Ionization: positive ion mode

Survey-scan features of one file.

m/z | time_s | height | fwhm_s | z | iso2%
457.352 | 904 | 4.2e1 | 7 | - | -
414.412 | 904 | 4.1e1 | 11 | - | -
677.188 | 905 | 1.3e2 | 8 | - | -
624.274 | 905 | 1.1e2 | 8 | - | -
540.457 | 905 | 8.2e1 | 6 | - | -
451.404 | 905 | 7.2e1 | 17 | - | -
587.528 | 905 | 5.4e1 | 6 | - | -
671.263 | 905 | 4.7e1 | 7 | - | -
760.553 | 905 | 4.1e1 | 4 | - | -
626.563 | 905 | 8.2e1 | 11 | - | -
679.191 | 905 | 7.1e1 | 5 | - | -
539.528 | 905 | 6.7e1 | 4 | - | -
676.663 | 905 | 5.7e1 | 12 | 1 | -
676.185 | 905 | 4.5e1 | 3 | - | -
659.229 | 905 | 4.0e1 | 8 | - | -
643.255 | 906 | 1.0e2 | 8 | - | -
616.571 | 906 | 9.0e1 | 6 | - | -
543.464 | 906 | 6.8e1 | 8 | - | -
575.525 | 906 | 6.8e1 | 5 | - | -
644.610 | 906 | 6.1e1 | 7 | - | -
638.263 | 906 | 4.1e1 | 7 | - | -
469.459 | 906 | 9.3e1 | 25 | - | -
595.592 | 906 | 6.0e1 | 6 | - | -
668.620 | 906 | 4.5e1 | 5 | - | -
804.604 | 906 | 4.2e1 | 7 | - | -
174.968 | 906 | 4.1e1 | 3 | - | -
117.966 | 906 | 3.9e1 | 20 | - | -
524.510 | 907 | 1.5e2 | 5 | - | -
545.480 | 907 | 7.4e1 | 7 | - | -
463.406 | 907 | 6.4e1 | 20 | - | -
513.413 | 907 | 6.2e1 | 7 | - | -
686.647 | 907 | 5.0e1 | 5 | - | -
283.286 | 907 | 4.7e1 | 9 | - | -
446.378 | 907 | 4.1e1 | 4 | - | -
625.649 | 907 | 4.0e1 | 7 | - | -
481.455 | 907 | 1.3e2 | 6 | - | -
584.501 | 907 | 1.0e2 | 11 | - | -
486.412 | 907 | 4.7e1 | 5 | - | -
443.342 | 907 | 4.5e1 | 2 | - | -
790.591 | 907 | 4.4e1 | 17 | 1 | -
542.455 | 908 | 1.3e2 | 7 | - | -
440.361 | 908 | 1.3e2 | 9 | - | -
622.623 | 908 | 1.0e2 | 10 | - | -
462.404 | 908 | 9.4e1 | 8 | - | -
540.551 | 908 | 8.8e1 | 23 | - | -
621.614 | 908 | 7.9e1 | 12 | - | -
541.447 | 908 | 5.5e1 | 16 | - | -
473.379 | 908 | 5.1e1 | 13 | - | -
454.438 | 908 | 1.6e2 | 19 | - | -
604.571 | 908 | 1.2e2 | 4 | - | -
658.503 | 908 | 9.0e1 | 9 | 1 | -
447.367 | 908 | 7.2e1 | 14 | - | -
619.591 | 908 | 6.8e1 | 7 | - | -
454.370 | 908 | 6.4e1 | 3 | - | -
664.668 | 908 | 5.8e1 | 11 | - | -
245.886 | 908 | 5.5e1 | 24 | - | -
409.363 | 908 | 4.9e1 | 6 | - | -
582.489 | 908 | 4.7e1 | 8 | - | -
692.697 | 908 | 3.9e1 | 4 | - | -
440.430 | 909 | 9.5e1 | 7 | - | -
702.531 | 909 | 8.5e1 | 7 | - | -
426.408 | 909 | 7.5e1 | 27 | - | -
596.609 | 909 | 7.3e1 | 4 | - | -
475.403 | 909 | 6.5e1 | 12 | - | -
401.285 | 909 | 5.2e1 | 3 | - | -
631.595 | 909 | 5.1e1 | 14 | - | -
420.356 | 909 | 4.5e1 | 4 | - | -
464.423 | 909 | 1.5e2 | 19 | - | -
284.916 | 909 | 9.6e1 | 15 | - | -
462.410 | 909 | 9.3e1 | 48 | - | -
540.458 | 909 | 8.7e1 | 3 | - | -
445.331 | 909 | 7.9e1 | 17 | - | -
439.398 | 909 | 6.6e1 | 15 | - | -
500.423 | 909 | 6.6e1 | 6 | - | -
616.455 | 909 | 5.2e1 | 7 | - | -
149.028 | 909 | 5.1e1 | 29 | - | -
513.530 | 909 | 4.7e1 | 4 | - | -
629.577 | 909 | 4.5e1 | 5 | - | -
114.020 | 909 | 4.4e1 | 36 | - | -
381.211 | 909 | 4.4e1 | 6 | - | -
427.401 | 909 | 3.9e1 | 4 | - | -
556.476 | 910 | 1.2e2 | 6 | - | -
529.437 | 910 | 1.1e2 | 12 | - | -
598.517 | 910 | 9.2e1 | 3 | - | -
616.579 | 910 | 9.2e1 | 4 | - | -
498.396 | 910 | 7.8e1 | 7 | - | -
335.283 | 910 | 7.3e1 | 14 | - | -
660.635 | 910 | 7.0e1 | 12 | - | -
515.434 | 910 | 6.8e1 | 6 | - | -
567.569 | 910 | 6.8e1 | 7 | - | -
401.293 | 910 | 6.4e1 | 10 | - | -
461.382 | 910 | 5.6e1 | 5 | - | -
419.329 | 910 | 5.5e1 | 3 | - | -
672.534 | 910 | 4.9e1 | 5 | - | -
745.501 | 910 | 4.7e1 | 6 | - | -
458.477 | 910 | 4.6e1 | 6 | - | -
270.285 | 910 | 4.4e1 | 9 | - | -
541.560 | 910 | 4.3e1 | 7 | - | -
590.564 | 910 | 1.3e2 | 20 | - | -
141.964 | 910 | 1.1e2 | 14 | - | -
